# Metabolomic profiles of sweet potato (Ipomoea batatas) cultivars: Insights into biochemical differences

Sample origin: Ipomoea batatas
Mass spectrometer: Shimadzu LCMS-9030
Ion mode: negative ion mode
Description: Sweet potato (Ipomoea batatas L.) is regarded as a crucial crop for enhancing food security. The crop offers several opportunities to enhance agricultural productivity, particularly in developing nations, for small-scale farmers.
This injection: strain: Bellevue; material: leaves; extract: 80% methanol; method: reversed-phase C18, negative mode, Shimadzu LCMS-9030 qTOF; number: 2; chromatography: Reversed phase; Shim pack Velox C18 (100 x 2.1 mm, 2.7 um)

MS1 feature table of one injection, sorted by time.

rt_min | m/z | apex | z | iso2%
8.21 | 422.092 | 1.1e3 | - | -
8.22 | 422.360 | 3.7e3 | - | -
8.22 | 575.172 | 1.0e3 | - | -
8.22 | 447.404 | 2.6e3 | - | -
8.22 | 421.464 | 1.7e3 | - | -
8.22 | 447.497 | 1.3e3 | - | -
8.22 | 448.441 | 1.3e3 | - | -
8.22 | 421.829 | 1.6e3 | - | -
8.23 | 447.839 | 1.0e3 | - | -
8.23 | 421.569 | 1.7e3 | - | -
8.24 | 490.228 | 2.4e3 | - | -
8.24 | 519.214 | 1.9e3 | - | -
8.24 | 557.212 | 1.7e3 | - | -
8.24 | 447.187 | 1.3e3 | - | -
8.24 | 448.224 | 1.7e3 | - | -
8.24 | 421.878 | 1.0e3 | - | -
8.24 | 280.180 | 9.8e2 | - | -
8.25 | 447.980 | 1.5e3 | - | -
8.25 | 447.745 | 9.4e2 | - | -
8.25 | 738.510 | 2.7e3 | - | -
8.25 | 448.025 | 1.7e3 | - | -
8.26 | 421.432 | 1.2e3 | 1 | -
8.26 | 448.100 | 2.0e3 | - | -
8.26 | 447.967 | 1.8e3 | 2 | -
8.26 | 567.212 | 1.1e3 | - | -
8.26 | 447.690 | 1.0e3 | - | -
8.26 | 423.462 | 1.0e3 | - | -
8.27 | 447.623 | 2.5e3 | - | -
8.27 | 447.500 | 1.5e3 | 2 | -
8.27 | 421.467 | 1.2e3 | - | -
8.27 | 479.196 | 1.1e3 | - | -
8.27 | 621.273 | 1.6e3 | 1 | -
8.27 | 739.514 | 1.4e3 | - | -
8.27 | 713.517 | 9.7e2 | - | -
8.27 | 279.167 | 3.9e3 | - | -
8.27 | 448.386 | 3.7e3 | - | -
8.27 | 422.389 | 1.9e3 | - | -
8.28 | 422.138 | 1.1e3 | - | -
8.28 | 423.739 | 1.1e3 | - | -
8.28 | 424.361 | 1.2e3 | - | -
8.28 | 423.349 | 1.0e3 | - | -
8.28 | 423.716 | 9.6e2 | - | -
8.29 | 423.376 | 2.2e3 | - | -
8.29 | 448.406 | 2.0e3 | - | -
8.29 | 447.705 | 1.8e3 | - | -
8.29 | 421.443 | 1.7e3 | - | -
8.29 | 693.452 | 1.7e3 | - | -
8.29 | 423.937 | 9.8e2 | - | -
8.29 | 421.667 | 9.6e2 | - | -
8.29 | 422.684 | 1.8e3 | - | -
8.29 | 423.516 | 1.4e3 | - | -
8.29 | 421.559 | 1.2e3 | - | -
8.30 | 637.268 | 3.4e3 | 1 | -
8.30 | 578.256 | 1.5e3 | - | -
8.30 | 424.351 | 1.3e3 | - | -
8.30 | 447.352 | 1.1e3 | - | -
8.31 | 421.780 | 1.3e3 | 3 | -
8.31 | 867.479 | 3.4e3 | 1 | -
8.31 | 893.495 | 3.3e3 | 1 | -
8.31 | 422.346 | 2.0e3 | - | -
8.32 | 424.381 | 1.8e3 | - | -
8.32 | 421.827 | 1.2e3 | - | -
8.32 | 423.153 | 1.1e3 | - | -
8.32 | 421.481 | 2.0e3 | - | -
8.32 | 423.869 | 1.0e3 | - | -
8.32 | 504.310 | 1.2e3 | - | -
8.33 | 421.751 | 9.8e2 | - | -
8.33 | 256.183 | 1.9e3 | - | -
8.33 | 429.302 | 1.7e3 | 1 | -
8.33 | 423.886 | 1.3e3 | - | -
8.34 | 424.505 | 1.7e3 | - | -
8.34 | 423.462 | 1.6e3 | 2 | -
8.34 | 421.473 | 1.4e3 | - | -
8.34 | 424.894 | 9.9e2 | - | -
8.34 | 423.714 | 1.8e3 | - | -
8.34 | 424.064 | 1.3e3 | - | -
8.34 | 425.592 | 1.1e3 | - | -
8.35 | 542.152 | 2.0e3 | 1 | 41
8.35 | 425.091 | 1.5e3 | 3 | -
8.35 | 421.731 | 1.4e3 | - | -
8.35 | 256.237 | 1.3e3 | - | -
8.35 | 424.918 | 1.1e3 | - | -
8.35 | 426.261 | 3.3e3 | - | -
8.35 | 424.046 | 1.8e3 | - | -
8.35 | 424.813 | 1.5e3 | - | -
8.36 | 423.490 | 2.2e3 | - | -
8.36 | 421.571 | 1.5e3 | - | -
8.36 | 424.334 | 1.2e3 | - | -
8.36 | 425.566 | 1.1e3 | - | -
8.36 | 705.452 | 1.5e3 | - | -
8.36 | 425.006 | 1.3e3 | - | -
8.36 | 423.808 | 2.4e3 | - | -
8.36 | 424.608 | 1.9e3 | 2 | -
8.36 | 577.187 | 1.8e3 | - | -
8.36 | 424.780 | 1.8e3 | 3 | -
8.36 | 421.608 | 1.3e3 | - | -
8.37 | 423.737 | 3.5e3 | - | -
8.37 | 525.180 | 2.6e3 | - | -
8.37 | 424.530 | 1.6e3 | - | -
8.37 | 424.973 | 1.3e3 | - | -
8.37 | 493.246 | 1.3e3 | - | -
8.37 | 563.171 | 1.1e3 | - | -
8.37 | 425.540 | 9.4e2 | - | -
8.37 | 521.230 | 3.2e3 | - | -
8.37 | 256.179 | 2.4e3 | - | -
8.37 | 424.582 | 1.9e3 | - | -
8.37 | 424.843 | 1.3e3 | - | -
8.38 | 423.687 | 2.9e3 | 3 | -
8.38 | 423.875 | 2.6e3 | - | -
8.38 | 424.677 | 2.3e3 | - | -
8.38 | 424.652 | 2.2e3 | - | -
8.38 | 424.479 | 2.0e3 | - | -
8.38 | 424.869 | 1.3e3 | 3 | -
8.38 | 421.464 | 1.2e3 | - | -
8.38 | 424.121 | 1.1e3 | - | -
8.38 | 423.920 | 2.6e3 | - | -
8.38 | 424.409 | 2.4e3 | - | -
8.38 | 425.069 | 1.5e3 | - | -
8.38 | 425.141 | 1.1e3 | - | -
8.39 | 424.166 | 2.4e3 | - | -
8.39 | 424.700 | 2.0e3 | - | -
8.39 | 425.512 | 1.2e3 | - | -
8.39 | 424.944 | 9.4e2 | - | -
8.39 | 423.583 | 3.0e3 | - | -
8.39 | 423.658 | 2.2e3 | 3 | -
8.39 | 423.790 | 2.2e3 | - | -
8.39 | 424.751 | 1.9e3 | - | -
8.39 | 423.882 | 1.7e3 | 3 | -
8.39 | 421.591 | 1.0e3 | - | -
8.40 | 424.725 | 1.9e3 | - | -
8.40 | 849.520 | 1.5e3 | - | -
8.40 | 425.039 | 1.3e3 | - | -
8.40 | 425.650 | 1.3e3 | - | -
8.41 | 424.359 | 2.3e3 | - | -
8.41 | 423.539 | 2.1e3 | - | -
8.41 | 424.554 | 1.9e3 | - | -
8.41 | 937.485 | 1.1e3 | 1 | -
8.41 | 424.429 | 1.5e3 | - | -
8.41 | 564.179 | 1.2e3 | - | -
8.41 | 425.170 | 1.1e3 | - | -
8.41 | 425.621 | 1.2e3 | - | -
8.41 | 425.483 | 9.8e2 | - | -
8.41 | 423.121 | 9.5e2 | - | -
8.42 | 424.139 | 2.0e3 | - | -
8.42 | 423.460 | 1.4e3 | - | -
8.43 | 474.272 | 1.9e3 | - | -
8.43 | 424.628 | 1.8e3 | - | -
8.43 | 521.171 | 1.2e3 | - | -
8.43 | 710.487 | 3.4e3 | - | -
8.43 | 423.518 | 2.8e3 | - | -
8.43 | 423.869 | 1.2e3 | - | -
8.43 | 423.150 | 1.1e3 | - | -
8.43 | 425.370 | 9.4e2 | - | -
8.43 | 423.184 | 9.6e2 | - | -
8.44 | 423.688 | 2.9e3 | - | -
8.44 | 423.762 | 2.8e3 | - | -
8.44 | 423.900 | 2.3e3 | - | -
8.45 | 543.212 | 1.8e3 | - | -
8.45 | 740.570 | 2.3e3 | - | -
8.46 | 327.291 | 2.1e3 | - | -
8.46 | 423.875 | 2.0e3 | - | -
8.46 | 447.375 | 1.6e3 | - | -
8.46 | 424.064 | 1.3e3 | - | -
8.46 | 423.430 | 1.1e3 | - | -
8.46 | 421.330 | 9.7e2 | - | -
8.46 | 423.959 | 1.2e3 | - | -
8.47 | 424.194 | 1.5e3 | - | -
8.48 | 371.317 | 1.1e3 | - | -
8.48 | 778.547 | 2.5e3 | 1 | -
8.48 | 777.551 | 2.2e3 | - | -
8.48 | 741.573 | 1.2e3 | - | -
8.49 | 409.312 | 1.3e3 | 1 | -
8.49 | 421.360 | 1.5e3 | - | -
8.50 | 423.853 | 1.4e3 | - | -
8.50 | 787.580 | 2.5e3 | - | -
8.51 | 423.896 | 1.5e3 | - | -
8.51 | 423.693 | 2.7e3 | - | -
8.52 | 423.687 | 1.6e3 | - | -
8.52 | 341.270 | 1.0e3 | - | -
8.52 | 424.156 | 9.4e2 | - | -
8.53 | 423.945 | 1.4e3 | - | -
8.53 | 985.614 | 1.0e3 | - | -
8.53 | 424.400 | 1.6e3 | - | -
8.53 | 423.474 | 1.2e3 | - | -
8.53 | 321.211 | 1.0e3 | - | -
8.54 | 437.268 | 2.7e3 | - | -
8.54 | 423.599 | 1.9e3 | 3 | -
8.54 | 423.717 | 1.2e3 | - | -
8.55 | 423.624 | 1.9e3 | - | -
8.55 | 423.917 | 1.7e3 | - | -
8.55 | 424.186 | 1.6e3 | - | -
8.56 | 423.556 | 1.6e3 | 3 | -
8.56 | 483.209 | 9.5e2 | - | -
8.56 | 431.196 | 1.3e3 | - | -
8.56 | 423.852 | 1.3e3 | - | -
8.57 | 559.228 | 3.7e3 | - | -
8.57 | 423.413 | 2.5e3 | - | -
8.57 | 423.724 | 2.0e3 | - | -
8.57 | 383.190 | 3.9e3 | - | -
8.57 | 627.216 | 1.8e3 | - | -
